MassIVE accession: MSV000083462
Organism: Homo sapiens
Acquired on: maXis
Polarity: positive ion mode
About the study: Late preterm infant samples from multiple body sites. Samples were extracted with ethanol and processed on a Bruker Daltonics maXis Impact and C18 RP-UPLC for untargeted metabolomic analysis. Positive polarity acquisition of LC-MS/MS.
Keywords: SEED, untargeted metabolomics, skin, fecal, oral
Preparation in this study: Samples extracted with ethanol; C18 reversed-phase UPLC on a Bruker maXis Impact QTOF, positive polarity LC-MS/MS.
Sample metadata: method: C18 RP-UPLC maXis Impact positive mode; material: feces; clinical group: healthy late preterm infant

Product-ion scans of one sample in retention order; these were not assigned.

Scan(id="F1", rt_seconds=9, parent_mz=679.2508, data=[(337.105, 63), (338.108, 15), (339.107, 2), (365.136, 100), (366.137, 25), (367.142, 3), (391.089, 2)])

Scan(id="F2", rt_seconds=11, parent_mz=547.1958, data=[(233.078, 15), (337.105, 100), (338.108, 16), (339.111, 2)])

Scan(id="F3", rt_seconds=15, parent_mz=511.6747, data=[(138.055, 8), (168.066, 3), (204.087, 3), (245.052, 3), (263.061, 4), (331.103, 4), (347.095, 4), (365.106, 100), (366.110, 13), (367.111, 3)])

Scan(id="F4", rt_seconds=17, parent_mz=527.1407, data=[(138.055, 78), (168.065, 57), (204.088, 70), (245.051, 94), (263.061, 84), (264.070, 93), (273.076, 51), (305.072, 61), (347.092, 51), (365.105, 100)])

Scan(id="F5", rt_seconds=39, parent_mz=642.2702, data=[(196.133, 11), (230.138, 11), (279.134, 13), (283.090, 17), (307.127, 15), (396.176, 100), (397.180, 21), (408.176, 33), (426.185, 36), (462.208, 19)])

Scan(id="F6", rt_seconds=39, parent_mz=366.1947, data=[(122.060, 47), (132.101, 30), (152.071, 27), (154.086, 39), (170.081, 41), (188.092, 89), (235.144, 26), (281.150, 100), (311.161, 24), (329.172, 38)])

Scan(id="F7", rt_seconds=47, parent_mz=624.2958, data=[(378.202, 10), (477.987, 3), (540.004, 9), (558.015, 3), (588.274, 3), (622.027, 100)])

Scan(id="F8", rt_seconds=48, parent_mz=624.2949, data=[(230.138, 2), (378.201, 11), (379.205, 2), (392.190, 2), (408.212, 2), (477.989, 4), (540.004, 9), (558.015, 4), (588.274, 4), (622.026, 100)])

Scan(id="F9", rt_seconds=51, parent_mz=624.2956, data=[(230.138, 5), (378.201, 16), (379.205, 4), (392.191, 5), (408.211, 4), (477.986, 4), (540.003, 10), (558.014, 4), (588.275, 7), (622.027, 100)])

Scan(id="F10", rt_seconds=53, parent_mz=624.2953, data=[(187.108, 5), (230.138, 6), (378.201, 18), (379.204, 4), (392.191, 6), (408.212, 4), (426.222, 4), (540.004, 11), (588.274, 9), (622.026, 100)])

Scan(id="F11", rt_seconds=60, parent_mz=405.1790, data=[(181.053, 6), (188.071, 6), (199.063, 41), (217.074, 100), (218.076, 10), (227.059, 6), (235.085, 34), (245.070, 63), (246.071, 10), (263.080, 37)])

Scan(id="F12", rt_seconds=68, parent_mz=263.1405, data=[(86.096, 19), (100.020, 3), (104.056, 4), (105.031, 3), (121.064, 3), (129.105, 5), (261.129, 100)])
